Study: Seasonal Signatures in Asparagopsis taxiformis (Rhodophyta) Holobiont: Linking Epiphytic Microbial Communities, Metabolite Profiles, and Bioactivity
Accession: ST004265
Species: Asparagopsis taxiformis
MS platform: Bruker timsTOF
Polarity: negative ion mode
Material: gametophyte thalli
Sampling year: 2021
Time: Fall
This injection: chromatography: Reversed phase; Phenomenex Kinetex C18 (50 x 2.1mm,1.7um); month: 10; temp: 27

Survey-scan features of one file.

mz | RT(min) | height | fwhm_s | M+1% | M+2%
304.9014 | 12.56 | 2.0e3 | 43 | - | -
180.9264 | 12.56 | 1.4e3 | 12 | - | -
133.0142 | 12.58 | 1.5e3 | 9 | - | -
158.9441 | 12.61 | 3.0e3 | 78 | - | -
227.2021 | 12.61 | 1.4e3 | 9 | - | -
384.8229 | 12.63 | 1.5e3 | 37 | - | -
348.8465 | 12.63 | 1.1e3 | 14 | - | -
260.8928 | 12.65 | 3.3e3 | 65 | - | -
440.8174 | 12.65 | 1.4e3 | 26 | - | -
220.9181 | 12.66 | 1.3e3 | 10 | - | -
424.8154 | 12.70 | 1.3e3 | 13 | - | -
300.8851 | 12.71 | 2.0e3 | 67 | - | -
255.2332 | 12.85 | 1.4e3 | 36 | - | -
256.9026 | 12.89 | 2.6e3 | 39 | - | -
220.9000 | 12.89 | 2.3e3 | 61 | - | -
278.8846 | 12.94 | 1.7e3 | 23 | - | -
462.8005 | 12.94 | 1.4e3 | 7 | - | -
133.0142 | 12.94 | 1.2e3 | 4 | - | -
174.9473 | 12.97 | 1.9e3 | 32 | - | -
362.8411 | 13.01 | 1.8e3 | 35 | - | -
340.8588 | 13.01 | 1.8e3 | 46 | - | -
300.8671 | 13.01 | 1.7e3 | 40 | - | -
369.8358 | 13.01 | 1.2e3 | 15 | - | -
420.8251 | 13.02 | 1.8e3 | 53 | - | -
176.9360 | 13.06 | 5.7e3 | 41 | - | -
522.7731 | 13.06 | 1.0e3 | 6 | - | -
198.9181 | 13.07 | 2.0e3 | 56 | - | -
318.8769 | 13.09 | 1.9e3 | 39 | - | -
172.9581 | 13.09 | 1.7e3 | 47 | - | -
398.8433 | 13.18 | 1.5e3 | 29 | - | -
217.0032 | 13.25 | 1.3e3 | 17 | - | -
362.8404 | 13.31 | 1.1e3 | 6 | - | -
442.8080 | 13.31 | 1.1e3 | 7 | - | -
255.2334 | 13.33 | 1.3e3 | 10 | - | -
198.9365 | 13.37 | 1.5e3 | 28 | - | -
304.9012 | 13.50 | 1.7e3 | 28 | - | -
436.8437 | 13.54 | 1.9e3 | 25 | - | -
476.8361 | 13.59 | 1.5e3 | 9 | - | -
222.9152 | 13.61 | 1.9e3 | 38 | - | -
458.8264 | 13.62 | 1.5e3 | 10 | - | -
204.9708 | 13.64 | 1.6e3 | 35 | - | -
144.9650 | 13.66 | 3.9e3 | 12 | - | -
299.0451 | 13.68 | 2.8e3 | 14 | - | -
221.0671 | 13.70 | 5.4e3 | 8 | - | -
166.9574 | 13.70 | 2.5e3 | 43 | - | -
512.9803 | 13.70 | 2.1e3 | 8 | - | -
341.0459 | 13.70 | 1.7e3 | 6 | - | -
578.9522 | 13.70 | 1.5e3 | 5 | - | -
301.0522 | 13.72 | 4.7e3 | 8 | - | -
407.0167 | 13.72 | 2.3e3 | 7 | - | -
315.1580 | 13.76 | 4.8e3 | 6 | - | -
355.1509 | 13.76 | 3.0e3 | 5 | - | -
440.8606 | 13.80 | 4.3e3 | 35 | - | -
416.8421 | 13.80 | 3.1e3 | 33 | - | -
376.9071 | 13.80 | 2.0e3 | 30 | - | -
546.8251 | 13.80 | 1.4e3 | 13 | - | -
310.9352 | 13.82 | 2.1e3 | 36 | - | -
284.8676 | 13.82 | 1.7e3 | 27 | - | -
244.8751 | 13.84 | 3.5e3 | 38 | - | -
506.8326 | 13.84 | 2.9e3 | 34 | - | -
394.8515 | 13.84 | 1.7e3 | 39 | - | -
328.8812 | 13.84 | 1.7e3 | 35 | - | -
246.9425 | 13.84 | 1.5e3 | 25 | - | -
456.8345 | 13.85 | 2.1e3 | 27 | - | -
392.8552 | 13.85 | 1.7e3 | 21 | - | -
350.8400 | 13.85 | 1.6e3 | 18 | - | -
350.8704 | 13.87 | 3.7e3 | 35 | - | -
310.8781 | 13.87 | 3.5e3 | 37 | - | -
458.8282 | 13.87 | 1.4e3 | 10 | - | -
312.9145 | 13.89 | 5.6e3 | 39 | - | -
140.9782 | 13.89 | 3.5e3 | 44 | - | -
244.9061 | 13.89 | 2.9e3 | 41 | - | -
270.9427 | 13.89 | 1.7e3 | 43 | - | -
434.8512 | 13.89 | 1.4e3 | 24 | - | -
204.9134 | 13.90 | 4.1e3 | 43 | - | -
209.1550 | 13.90 | 2.6e3 | 5 | - | -
178.9032 | 13.90 | 2.5e3 | 40 | - | -
292.1924 | 13.94 | 5.4e3 | 5 | - | -
265.1481 | 13.96 | 3.3e3 | 4 | - | -
291.2003 | 13.98 | 5.7e3 | 6 | - | -
286.8910 | 13.98 | 2.2e3 | 62 | - | -
171.1390 | 14.00 | 2.8e3 | 5 | - | -
352.8627 | 14.00 | 2.4e3 | 55 | - | -
311.1691 | 14.01 | 4.5e3 | 6 | - | -
204.9710 | 14.01 | 1.3e3 | 7 | - | -
156.9211 | 14.03 | 1.5e3 | 33 | - | -
305.2158 | 14.05 | 3.7e3 | 7 | - | -
325.1847 | 14.08 | 3.9e3 | 6 | - | -
339.2000 | 14.15 | 2.6e3 | 6 | - | -
274.1815 | 14.17 | 1.9e3 | 4 | - | -
473.2827 | 14.22 | 3.7e3 | 5 | - | -
327.1796 | 14.29 | 1.7e3 | 25 | - | -
307.1954 | 14.30 | 1.8e3 | 25 | - | -
343.2678 | 14.30 | 1.6e3 | 28 | - | -
199.1704 | 14.32 | 3.5e3 | 7 | - | -
489.2685 | 14.32 | 1.3e3 | 28 | - | -
443.1419 | 14.34 | 2.0e3 | 36 | - | -
156.9548 | 14.34 | 1.9e3 | 45 | - | -
216.8330 | 14.34 | 1.6e3 | 44 | - | -
469.2391 | 14.37 | 1.7e3 | 44 | - | -
